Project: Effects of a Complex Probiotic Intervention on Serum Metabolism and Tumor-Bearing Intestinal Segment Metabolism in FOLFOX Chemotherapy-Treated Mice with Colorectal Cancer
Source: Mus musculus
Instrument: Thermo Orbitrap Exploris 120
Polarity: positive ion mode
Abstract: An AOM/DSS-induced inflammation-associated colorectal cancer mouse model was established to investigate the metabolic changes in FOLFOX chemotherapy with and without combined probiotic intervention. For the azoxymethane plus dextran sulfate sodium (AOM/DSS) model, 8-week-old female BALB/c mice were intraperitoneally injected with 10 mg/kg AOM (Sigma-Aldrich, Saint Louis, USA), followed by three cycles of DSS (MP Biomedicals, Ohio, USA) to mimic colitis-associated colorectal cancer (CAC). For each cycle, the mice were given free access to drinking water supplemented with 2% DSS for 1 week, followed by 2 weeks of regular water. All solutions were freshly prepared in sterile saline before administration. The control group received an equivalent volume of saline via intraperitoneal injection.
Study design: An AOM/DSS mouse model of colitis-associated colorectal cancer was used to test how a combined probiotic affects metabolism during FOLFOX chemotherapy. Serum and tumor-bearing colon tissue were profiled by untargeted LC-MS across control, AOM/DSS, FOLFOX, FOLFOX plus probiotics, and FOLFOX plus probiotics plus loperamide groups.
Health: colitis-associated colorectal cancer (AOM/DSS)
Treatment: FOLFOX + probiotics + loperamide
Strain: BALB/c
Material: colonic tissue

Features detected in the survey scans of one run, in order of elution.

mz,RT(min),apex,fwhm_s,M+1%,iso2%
343.295,1.35,6.1e5,5,17,-
162.066,1.35,5.5e5,23,-,-
248.124,1.35,4.4e5,8,-,-
241.129,1.35,3.9e5,5,-,-
220.096,1.35,3.9e5,4,-,-
222.097,1.35,3.7e5,12,-,-
204.086,1.35,3.5e5,11,-,-
156.984,1.35,3.4e5,21,-,-
554.287,1.35,3.3e5,6,-,-
318.300,1.35,2.8e5,15,-,-
196.983,1.35,2.5e5,7,-,-
256.069,1.35,2.4e5,7,-,-
183.101,1.35,2.4e5,7,-,-
502.389,1.35,2.4e5,7,-,-
377.230,1.35,2.1e5,5,-,-
740.085,1.35,1.9e5,3,-,-
186.066,1.35,1.8e5,23,-,-
424.132,1.35,1.7e5,6,-,-
170.092,1.35,1.7e5,22,-,-
480.404,1.37,2.4e6,7,32,-
235.107,1.37,1.3e6,15,-,-
139.050,1.37,9.7e5,6,-,-
530.287,1.37,7.0e5,7,21,-
99.055,1.37,4.9e5,24,-,-
464.373,1.37,4.4e5,7,35,-
121.040,1.37,1.9e5,3,-,-
232.062,1.37,1.8e5,28,-,-
258.145,1.38,1.1e6,9,-,-
341.243,1.38,3.2e5,5,-,-
462.267,1.38,3.0e5,4,-,-
592.211,1.38,2.6e5,5,-,-
488.373,1.38,2.4e5,12,-,-
515.314,1.38,1.9e5,3,-,-
388.243,1.38,1.8e5,3,-,-
538.281,1.39,2.7e6,5,32,-
480.277,1.39,2.4e6,5,29,-
554.255,1.39,2.3e6,5,28,16
561.356,1.39,2.2e6,5,33,6
498.288,1.39,1.8e6,5,30,-
478.389,1.39,8.6e5,8,33,-
576.237,1.39,6.2e5,5,26,-
674.319,1.39,5.5e5,5,44,-
583.338,1.39,4.7e5,5,30,-
560.263,1.39,3.8e5,5,30,-
599.312,1.39,3.5e5,5,-,-
768.590,1.39,3.4e5,19,55,-
1031.590,1.39,3.0e5,3,-,-
352.165,1.39,2.6e5,5,-,-
690.292,1.39,2.4e5,4,-,-
770.604,1.39,2.2e5,32,46,-
341.072,1.39,2.1e5,5,-,-
606.414,1.39,1.9e5,3,-,-
472.342,1.40,2.5e6,8,33,-
128.143,1.40,6.8e5,8,-,-
416.300,1.40,4.8e5,7,28,-
330.111,1.40,4.5e5,4,-,-
257.113,1.40,2.6e5,7,-,-
508.303,1.40,2.4e5,8,-,-
290.059,1.40,2.3e5,8,-,-
176.070,1.40,2.1e5,15,-,-
531.310,1.41,2.1e6,5,35,-
440.373,1.41,1.6e6,10,32,-
442.389,1.41,9.0e5,9,36,-
474.358,1.41,8.3e5,9,34,-
362.121,1.41,6.1e5,5,-,-
514.283,1.41,5.8e5,4,28,-
552.239,1.41,3.3e5,5,-,-
208.071,1.41,2.1e5,5,-,-
175.050,1.41,2.1e5,30,-,-
247.053,1.41,1.9e5,25,-,-
193.144,1.41,1.8e5,27,-,-
248.064,1.42,5.5e5,6,-,-
257.124,1.42,4.5e5,7,-,-
275.075,1.42,4.4e5,5,-,-
536.265,1.42,4.1e5,5,-,-
650.321,1.42,2.7e5,5,-,-
347.123,1.42,2.6e5,12,-,-
253.093,1.42,2.5e5,5,-,-
181.009,1.42,2.5e5,9,-,-
162.058,1.42,2.4e5,3,-,-
559.342,1.42,2.4e5,4,-,-
563.265,1.42,2.2e5,7,-,-
448.289,1.42,2.0e5,8,-,-
231.076,1.42,2.0e5,6,-,-
339.141,1.42,1.9e5,4,-,-
264.038,1.43,6.0e5,6,-,-
337.085,1.44,9.1e5,5,20,-
291.049,1.44,8.4e5,6,-,-
409.198,1.44,4.6e5,6,25,-
393.224,1.44,3.8e5,9,-,-
341.099,1.44,2.8e5,17,-,-
269.095,1.44,2.4e5,7,-,-
289.139,1.44,2.2e5,11,-,-
280.126,1.44,2.2e5,9,-,-
179.081,1.44,2.0e5,30,-,-
728.558,1.44,1.7e5,12,-,-
265.154,1.45,2.2e6,4,-,-
798.540,1.45,6.2e5,17,-,-
112.896,1.45,4.0e5,13,-,-
820.525,1.45,3.7e5,17,48,-
813.617,1.45,3.6e5,14,53,-
80.948,1.45,3.4e5,14,-,-
622.408,1.45,3.2e5,13,-,-
289.150,1.45,2.6e5,7,-,-
538.351,1.45,2.6e5,9,-,-
296.100,1.45,2.6e5,10,-,-
438.358,1.45,2.3e5,12,-,-
529.293,1.45,2.3e5,4,-,-
75.055,1.45,2.1e5,15,-,-
236.111,1.45,2.0e5,13,-,-
303.092,1.45,1.9e5,22,-,-
116.143,1.45,1.8e5,46,-,-
346.118,1.47,1.0e6,13,-,-
750.543,1.47,8.1e5,28,46,-
470.326,1.47,7.5e5,9,36,-
334.100,1.47,7.2e5,4,-,-
725.530,1.47,6.1e5,19,-,-
780.551,1.47,5.7e5,18,-,-
796.525,1.47,5.5e5,15,-,-
156.040,1.47,5.4e5,4,-,-
220.044,1.47,5.3e5,3,-,-
236.018,1.47,4.7e5,4,-,-
764.522,1.47,4.2e5,26,-,-
804.551,1.47,4.0e5,17,66,-
426.395,1.47,3.7e5,7,-,-
346.018,1.47,3.3e5,5,-,-
426.387,1.47,3.0e5,5,-,-
454.273,1.47,2.5e5,4,-,-
190.050,1.47,2.4e5,3,-,-
822.539,1.47,2.3e5,13,-,-
830.565,1.47,2.0e5,17,55,-
375.041,1.47,1.9e5,4,-,-
127.123,1.47,1.9e5,24,-,-
353.143,1.47,1.9e5,5,-,-
361.991,1.48,4.8e5,5,-,-
323.069,1.48,3.5e5,4,-,-
244.079,1.48,3.3e5,6,-,-
790.538,1.48,3.2e5,21,-,-
317.153,1.48,3.1e5,4,-,-
833.587,1.48,3.1e5,15,-,-
766.536,1.48,3.0e5,26,-,-
260.053,1.48,2.7e5,7,-,-
746.566,1.48,2.6e5,27,41,-
381.223,1.48,2.1e5,5,-,-
377.965,1.48,2.0e5,5,-,-
746.511,1.48,1.9e5,19,-,-
203.015,1.48,1.8e5,4,-,-
369.116,1.48,1.7e5,6,-,-
96.922,1.49,4.9e5,15,-,-
448.309,1.49,3.5e5,10,-,-
263.102,1.49,2.3e5,3,-,-
150.055,1.49,2.2e5,29,-,-
365.134,1.50,5.6e5,7,25,-
105.066,1.50,3.2e5,6,-,-
824.556,1.50,3.0e5,17,-,-
726.538,1.50,2.9e5,19,-,-
279.043,1.50,2.6e5,7,-,-
381.264,1.50,2.0e5,5,-,-
770.510,1.50,2.0e5,17,-,-
318.091,1.50,1.8e5,5,-,-
774.541,1.51,5.7e5,23,-,-
756.553,1.51,5.4e5,23,55,-
848.556,1.51,3.4e5,23,51,-
340.115,1.51,3.2e5,8,-,-
793.555,1.51,2.8e5,23,64,-
799.543,1.51,2.4e5,19,55,-
724.528,1.52,1.4e6,23,-,-
136.062,1.52,1.1e6,22,-,-
164.056,1.52,1.0e6,7,-,-
412.342,1.52,7.0e5,9,28,-
832.583,1.52,5.4e5,19,-,-
126.066,1.52,5.2e5,7,-,-
191.081,1.52,4.1e5,25,-,-
776.557,1.52,3.9e5,27,44,-
772.525,1.52,3.5e5,23,57,-
113.046,1.52,3.3e5,18,-,-
97.039,1.52,3.3e5,31,-,-
753.560,1.52,3.3e5,17,-,-
330.090,1.52,2.5e5,9,-,-
797.529,1.52,2.4e5,19,-,-
131.081,1.52,2.3e5,33,-,-
778.572,1.52,1.9e5,18,-,-
446.326,1.53,1.5e6,9,31,-
748.527,1.53,9.9e5,27,49,-
126.127,1.53,2.2e5,5,-,-
199.180,1.53,1.8e5,26,-,-
271.092,1.54,8.4e5,5,-,-
133.072,1.54,6.5e5,5,-,-
88.076,1.54,3.3e5,33,-,-
266.158,1.54,3.2e5,4,-,-
480.277,1.55,2.7e6,5,30,-
516.299,1.55,2.4e6,4,32,-
538.280,1.55,1.7e6,5,30,-
554.254,1.55,1.4e6,5,30,11
561.356,1.55,9.4e5,4,28,-
421.246,1.55,5.2e5,4,-,-
155.054,1.55,4.8e5,5,-,-
576.236,1.55,4.5e5,5,38,-
90.055,1.55,3.8e5,34,-,-
376.189,1.55,3.7e5,5,-,-
560.263,1.55,3.2e5,4,-,-
85.029,1.55,2.8e5,7,-,-
837.675,1.55,2.5e5,8,-,-
171.028,1.55,2.4e5,4,-,-
583.340,1.55,2.4e5,5,-,-
599.312,1.55,2.1e5,3,-,-
592.210,1.55,2.0e5,5,-,-
141.999,1.56,2.6e6,5,-,-
263.142,1.56,1.7e6,7,13,-
807.636,1.56,1.4e6,8,54,-
657.290,1.56,4.8e5,3,-,-
100.039,1.56,2.7e5,29,-,-
594.376,1.56,2.5e5,11,-,-
702.542,1.56,2.3e5,18,-,-
745.593,1.56,2.0e5,17,-,-
356.262,1.56,1.9e5,5,-,-
100.086,1.56,1.7e5,5,-,-
422.326,1.58,1.1e6,7,29,-
752.558,1.58,7.4e5,19,-,-
143.995,1.58,3.6e5,5,-,-
123.988,1.58,3.1e5,4,-,-
201.937,1.58,2.6e5,3,-,-
185.963,1.58,2.4e5,4,-,-
336.101,1.59,2.2e6,4,17,-
196.083,1.59,4.9e5,5,-,-
318.181,1.59,4.8e5,5,-,-
90.410,1.59,4.5e5,7,-,-
384.310,1.59,3.4e5,8,-,-
438.296,1.59,1.9e5,5,-,-
400.314,1.60,1.0e6,6,-,-
225.090,1.60,9.5e5,4,-,-
805.621,1.60,4.7e5,9,55,-
90.297,1.60,3.9e5,7,-,-
219.076,1.60,3.5e5,7,-,-
178.071,1.60,3.4e5,35,-,-
229.060,1.60,2.6e5,3,-,-
204.077,1.60,2.3e5,32,-,-
90.521,1.60,2.2e5,7,-,-
100.112,1.60,1.7e5,21,-,-
312.130,1.61,2.0e6,5,13,-
833.650,1.61,1.8e6,7,49,-
835.664,1.61,1.3e6,8,48,-
849.624,1.61,1.2e6,6,62,-
464.386,1.61,1.0e6,6,29,-
90.186,1.61,8.8e5,7,-,-
851.638,1.61,8.2e5,7,47,20
799.668,1.61,7.7e5,7,52,-
113.071,1.61,6.6e5,15,-,-
744.551,1.61,6.5e5,13,36,-
180.088,1.61,6.1e5,5,-,-
304.075,1.61,5.1e5,11,-,-
182.048,1.61,5.0e5,4,-,-
186.112,1.61,4.2e5,7,-,-
831.635,1.61,3.9e5,6,49,-
796.581,1.61,2.8e5,24,-,-
350.086,1.61,2.7e5,4,-,-
847.608,1.61,2.6e5,6,51,-
823.606,1.61,2.1e5,6,66,-
204.069,1.61,1.9e5,5,-,-
330.247,1.61,1.8e5,3,-,-
332.261,1.61,1.8e5,3,-,-
716.522,1.61,1.8e5,23,-,-
396.311,1.62,1.4e6,6,27,-
707.597,1.62,1.2e6,7,-,-
394.295,1.62,1.0e6,6,26,-
440.337,1.62,5.6e5,5,33,-
407.203,1.62,3.3e5,4,-,-
797.655,1.62,3.0e5,7,66,-
452.260,1.62,2.5e5,3,-,-
821.591,1.62,2.3e5,5,-,-
771.641,1.62,2.0e5,4,-,-
781.622,1.63,6.3e5,7,48,-
227.113,1.63,4.4e5,5,-,-
408.214,1.63,2.2e5,5,-,-
431.274,1.63,2.0e5,4,-,-
118.032,1.64,1.6e6,26,-,-
358.295,1.64,1.4e6,7,26,-
335.127,1.64,5.1e5,4,-,-
275.048,1.64,4.3e5,10,-,-
380.185,1.64,4.3e5,4,-,-
311.069,1.64,4.1e5,12,-,-
107.967,1.64,3.0e5,11,-,-
416.300,1.64,2.3e5,5,-,-
382.295,1.64,2.3e5,5,-,-
759.636,1.65,2.7e6,7,37,-
108.055,1.65,2.0e6,21,-,-
392.279,1.65,1.5e6,5,27,-
258.160,1.65,1.1e6,5,15,-
81.290,1.65,7.8e5,2,-,-
163.050,1.65,6.4e5,33,-,-
81.066,1.65,6.3e5,3,-,-
184.003,1.65,4.7e5,14,-,-
779.607,1.65,4.5e5,5,50,-
88.050,1.65,3.9e5,26,-,-
795.572,1.65,3.3e5,5,-,-
281.098,1.65,3.3e5,4,-,-
581.186,1.65,2.8e5,5,-,-
267.072,1.65,2.4e5,29,-,-
797.585,1.65,2.1e5,9,-,-
123.940,1.65,2.1e5,12,-,-
139.914,1.65,1.8e5,15,-,-
328.231,1.65,1.7e5,3,-,-
166.072,1.66,2.8e6,5,-,-
259.103,1.66,1.3e6,4,-,-
768.552,1.66,1.3e6,26,-,-
751.576,1.66,1.3e6,5,46,-
438.321,1.66,7.9e5,5,26,-
286.089,1.66,6.9e5,5,-,-
527.380,1.66,5.7e5,3,-,-
336.070,1.66,5.1e5,4,-,-
755.606,1.66,4.7e5,7,57,-
115.086,1.66,2.8e5,12,-,-
320.096,1.66,2.6e5,3,-,-
415.291,1.66,2.3e5,5,-,-
84.181,1.66,2.0e5,6,-,-
753.590,1.68,1.7e6,5,51,-
769.560,1.68,1.7e6,6,44,17
292.144,1.68,1.4e6,3,14,-
767.544,1.68,1.2e6,5,-,-
743.606,1.68,5.2e5,7,-,-
677.560,1.68,2.6e5,5,-,-
566.427,1.68,2.1e5,7,-,-
264.107,1.69,2.7e6,11,12,-
81.290,1.69,1.8e6,4,-,-
78.398,1.69,1.4e6,4,-,-
81.066,1.69,1.4e6,4,-,-
77.951,1.69,1.1e6,3,-,-
199.001,1.69,8.8e5,31,-,-
436.355,1.69,6.4e5,5,-,-
745.625,1.69,5.7e5,6,-,-
414.321,1.69,5.3e5,5,28,-
199.999,1.69,5.1e5,25,-,-
81.178,1.69,5.1e5,5,-,-
379.295,1.69,4.9e5,3,-,-
356.279,1.69,4.5e5,9,-,-
826.505,1.69,4.4e5,6,-,-
336.138,1.69,4.0e5,3,-,-
200.996,1.69,3.9e5,31,-,-
729.074,1.69,3.6e5,3,-,-
739.569,1.69,2.7e5,4,-,-
765.527,1.69,2.3e5,27,-,-
526.332,1.69,1.7e5,8,-,-
329.149,1.70,1.8e6,4,14,-
704.512,1.70,1.6e6,5,20,-
302.215,1.70,7.7e5,4,-,-
81.402,1.70,7.2e5,5,-,-
80.729,1.70,3.9e5,3,-,-
434.339,1.70,3.1e5,5,-,-
141.006,1.70,2.5e5,27,-,-
761.520,1.70,2.2e5,5,-,-
755.541,1.70,2.1e5,4,-,-
728.071,1.70,2.0e5,4,-,-
814.632,1.70,1.9e5,7,-,-
368.279,1.71,1.3e6,5,18,-
810.532,1.71,3.5e5,5,-,-
570.457,1.71,3.0e5,15,-,-
1079.353,1.71,2.9e5,3,152,-
1086.326,1.71,2.6e5,3,-,-
804.517,1.71,2.6e5,5,-,-
79.733,1.71,2.5e5,3,-,-
704.047,1.71,2.4e5,3,-,-
775.544,1.71,2.3e5,28,-,-
139.988,1.71,2.0e5,12,-,-
837.619,1.71,1.9e5,25,-,-
438.379,1.71,1.9e5,65,-,-
777.497,1.71,1.8e5,5,-,-
390.263,1.71,1.7e5,3,-,-
600.399,1.71,1.7e5,3,-,-
723.542,1.72,2.8e6,5,-,-
714.560,1.72,2.4e6,4,93,-
722.546,1.72,1.8e6,4,75,-
1065.847,1.72,1.6e6,4,126,-
80.618,1.72,1.0e6,5,-,-
142.035,1.72,1.0e6,28,-,-
244.144,1.72,9.9e5,4,-,-
726.057,1.72,9.3e5,5,-,-
1084.824,1.72,9.2e5,3,99,-
167.048,1.72,8.7e5,26,-,-
304.165,1.72,8.1e5,3,-,-
761.629,1.72,7.9e5,4,38,-
82.393,1.72,7.1e5,5,-,-
716.061,1.72,6.0e5,5,-,-
1073.832,1.72,5.8e5,4,119,-
713.554,1.72,5.4e5,5,56,-
175.896,1.72,5.3e5,5,-,-
78.510,1.72,4.2e5,4,-,-
801.543,1.72,4.1e5,4,-,-
412.305,1.72,4.0e5,5,-,-
391.777,1.72,4.0e5,5,-,-
788.540,1.72,3.7e5,4,57,-
176.018,1.72,3.2e5,3,-,-
82.504,1.72,3.0e5,4,-,-
520.376,1.72,2.7e5,5,-,-
838.631,1.72,2.7e5,38,82,-
176.146,1.72,2.6e5,3,-,-
488.336,1.72,2.5e5,3,-,-
548.346,1.72,2.5e5,6,-,-
90.067,1.72,1.8e5,24,-,-
572.370,1.73,2.8e6,5,28,-
739.514,1.73,1.7e6,5,53,-
